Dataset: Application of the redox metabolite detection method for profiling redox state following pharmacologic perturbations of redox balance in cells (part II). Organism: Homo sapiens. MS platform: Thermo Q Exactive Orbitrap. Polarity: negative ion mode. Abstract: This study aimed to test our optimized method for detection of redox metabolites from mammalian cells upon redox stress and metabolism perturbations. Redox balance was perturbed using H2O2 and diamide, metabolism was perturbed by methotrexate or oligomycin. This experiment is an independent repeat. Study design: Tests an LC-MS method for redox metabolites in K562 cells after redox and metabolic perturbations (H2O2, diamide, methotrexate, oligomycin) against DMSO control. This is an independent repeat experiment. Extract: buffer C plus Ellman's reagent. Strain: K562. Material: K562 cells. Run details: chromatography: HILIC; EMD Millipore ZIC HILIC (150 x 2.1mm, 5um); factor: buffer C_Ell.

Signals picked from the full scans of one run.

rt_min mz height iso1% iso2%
1.78 180.013 8.4e5 - -
1.78 276.988 6.7e5 - -
1.78 239.060 5.8e5 - -
1.78 241.217 5.5e5 - -
1.78 322.005 4.4e5 - -
1.78 299.259 4.3e5 - -
1.78 409.010 4.2e5 - -
1.78 259.984 4.0e5 - -
1.78 151.981 4.0e5 - -
1.78 265.029 3.9e5 - -
1.78 849.611 3.7e5 - -
1.78 123.999 3.6e5 - -
1.78 185.969 3.3e5 - -
1.78 167.005 3.2e5 - -
1.78 87.045 3.0e5 - -
1.78 508.906 3.0e5 - -
1.78 382.999 2.8e5 - -
1.78 80.965 2.6e5 - -
1.78 506.979 2.4e5 - -
1.78 267.233 2.2e5 - -
1.78 223.028 2.0e5 - -
1.78 334.981 1.7e5 - -
1.78 250.145 1.7e5 - -
1.78 289.024 1.4e5 - -
1.80 274.000 6.8e5 - -
1.80 290.991 6.3e5 - -
1.80 407.166 2.3e5 - -
1.81 253.217 9.7e5 - -
1.81 260.992 9.0e5 19 -
1.81 440.953 8.2e5 23 -
1.81 291.125 7.2e5 27 -
1.81 271.228 4.0e5 - -
1.81 819.975 4.0e5 - -
1.81 209.987 3.6e5 - -
1.81 457.237 3.5e5 - -
1.81 336.012 3.5e5 - -
1.81 616.474 3.4e5 - -
1.81 524.299 3.2e5 - -
1.81 805.584 2.9e5 - -
1.81 105.751 2.8e5 - -
1.81 94.753 2.4e5 - -
1.81 485.992 2.1e5 - -
1.81 646.455 1.7e5 - -
1.81 264.161 1.7e5 - -
1.81 698.518 1.5e5 - -
1.83 317.990 9.3e5 - -
1.83 275.980 7.1e5 - -
1.85 334.994 1.0e6 14 -
1.85 224.002 4.6e5 - -
1.85 522.284 3.2e5 34 -
1.85 306.999 3.0e5 - -
1.85 585.361 2.8e5 - -
1.85 277.145 2.6e5 - -
1.85 481.039 2.6e5 - -
1.85 293.645 2.5e5 - -
1.85 272.124 2.4e5 - -
1.85 239.140 2.3e5 - -
1.85 377.009 2.3e5 - -
1.85 309.985 1.8e5 - -
1.85 282.208 1.8e5 - -
1.85 269.212 1.8e5 - -
1.85 251.013 1.7e5 - -
1.85 337.013 1.7e5 - -
1.85 779.569 1.7e5 - -
1.85 568.364 1.5e5 - -
1.85 227.016 1.4e5 - -
1.85 604.327 1.4e5 - -
1.85 315.254 1.4e5 - -
1.85 351.128 1.3e5 - -
1.85 623.322 1.2e5 - -
1.85 417.338 1.2e5 - -
1.85 335.223 1.0e5 - -
1.87 435.253 3.5e5 - -
1.87 354.102 2.8e5 - -
1.87 363.049 1.3e5 - -
1.88 456.973 9.2e5 24 52
1.88 349.977 8.9e5 - -
1.88 197.987 8.6e5 - -
1.88 478.294 5.6e5 33 -
1.88 409.237 4.6e5 - -
1.88 367.065 3.7e5 - -
1.88 597.305 3.1e5 32 -
1.88 795.561 3.0e5 - -
1.88 551.957 2.8e5 - -
1.88 464.315 2.4e5 - -
1.88 599.321 2.3e5 - -
1.88 343.261 2.2e5 - -
1.88 294.181 1.6e5 - -
1.88 481.313 1.5e5 - -
1.88 422.014 1.3e5 - -
1.88 279.630 1.1e5 - -
1.88 505.969 9.1e4 - -
1.88 503.974 8.8e4 - -
1.88 243.196 8.1e4 - -
1.88 347.187 6.8e4 - -
1.90 436.284 5.5e5 36 -
1.90 350.985 3.2e5 - -
1.90 672.500 1.1e5 - -
1.92 584.359 9.7e5 - -
1.92 185.155 7.2e5 - -
1.92 639.901 4.9e5 - -
1.92 258.007 4.9e5 - -
1.92 365.118 4.9e5 - -
1.92 320.102 2.7e5 - -
1.92 236.484 2.4e5 - -
1.92 483.170 1.9e5 - -
1.92 515.991 1.8e5 - -
1.92 462.299 1.8e5 - -
1.92 281.060 1.7e5 - -
1.92 337.239 1.6e5 - -
1.92 336.327 1.6e5 - -
1.92 426.969 1.2e5 - -
1.92 235.134 9.0e4 - -
1.92 628.327 8.0e4 - -
1.92 617.477 7.7e4 - -
1.92 253.144 7.5e4 - -
1.94 480.310 5.7e5 - -
1.94 554.311 2.2e5 28 -
1.96 757.101 5.0e5 - -
1.96 356.959 2.8e5 - -
1.96 332.984 2.2e5 - -
1.96 289.089 1.9e5 - -
1.96 320.604 1.9e5 - -
1.96 540.330 1.8e5 - -
1.96 437.268 1.7e5 - -
1.96 433.236 1.7e5 - -
1.96 544.179 1.3e5 - -
1.96 410.240 1.1e5 - -
1.99 333.593 9.8e5 - -
1.99 354.962 6.1e5 - -
1.99 74.006 5.9e5 - -
1.99 74.135 5.7e5 - -
1.99 83.274 5.1e5 - -
1.99 452.279 4.9e5 - -
1.99 74.134 4.4e5 - -
1.99 433.048 3.9e5 - -
1.99 530.070 2.8e5 - -
1.99 389.028 2.6e5 - -
1.99 474.134 2.4e5 - -
1.99 235.170 1.8e5 - -
1.99 436.256 1.8e5 - -
1.99 249.032 1.8e5 - -
2.01 689.176 6.9e5 42 -
2.01 396.088 3.8e5 - -
2.01 568.337 5.8e4 - -
2.03 333.125 4.1e5 - -
2.03 230.997 3.3e5 - -
2.03 243.992 3.3e5 - -
2.03 744.558 2.6e5 - -
2.03 332.929 2.3e5 - -
2.03 431.069 2.0e5 - -
2.03 221.082 1.8e5 - -
2.04 674.488 1.5e5 - -
2.06 641.214 9.8e5 34 8
2.06 315.081 1.8e5 - -
2.06 269.249 1.7e5 - -
2.06 305.097 1.5e5 - -
2.06 528.295 1.3e5 - -
2.06 449.327 1.3e5 - -
2.06 294.179 1.2e5 - -
2.06 335.016 1.0e5 - -
2.06 297.244 9.9e4 - -
2.06 698.561 8.6e4 - -
2.06 381.204 7.8e4 - -
2.08 229.135 2.9e5 - -
2.08 351.034 2.6e5 30 -
2.08 344.027 2.0e5 - -
2.10 214.018 8.9e5 - -
2.10 242.176 5.8e5 13 -
2.10 258.008 3.5e5 - -
2.10 514.285 2.7e5 21 -
2.10 169.098 2.7e5 - -
2.10 341.281 2.5e5 - -
2.10 347.244 2.3e5 36 -
2.10 430.144 1.6e5 - -
2.10 765.574 1.3e5 - -
2.10 261.946 1.3e5 - -
2.10 134.895 1.1e5 - -
2.10 253.145 1.1e5 - -
2.10 99.009 1.1e5 - -
2.10 277.145 9.2e4 - -
2.10 287.087 8.4e4 - -
2.10 230.138 8.2e4 - -
2.10 227.129 7.7e4 - -
2.10 292.192 7.0e4 - -
2.10 437.287 6.9e4 - -
2.10 540.331 6.3e4 - -
2.10 225.113 6.2e4 - -
2.10 334.017 6.2e4 - -
2.10 238.109 6.0e4 - -
2.10 391.286 5.8e4 - -
2.10 672.500 5.7e4 - -
2.12 393.982 2.9e5 - -
2.13 255.984 5.6e5 - -
2.13 257.981 3.0e5 - -
2.13 804.581 2.9e5 - -
2.13 868.576 2.4e5 - -
2.13 143.072 1.3e5 - -
2.13 122.991 1.2e5 - -
2.13 746.517 1.2e5 - -
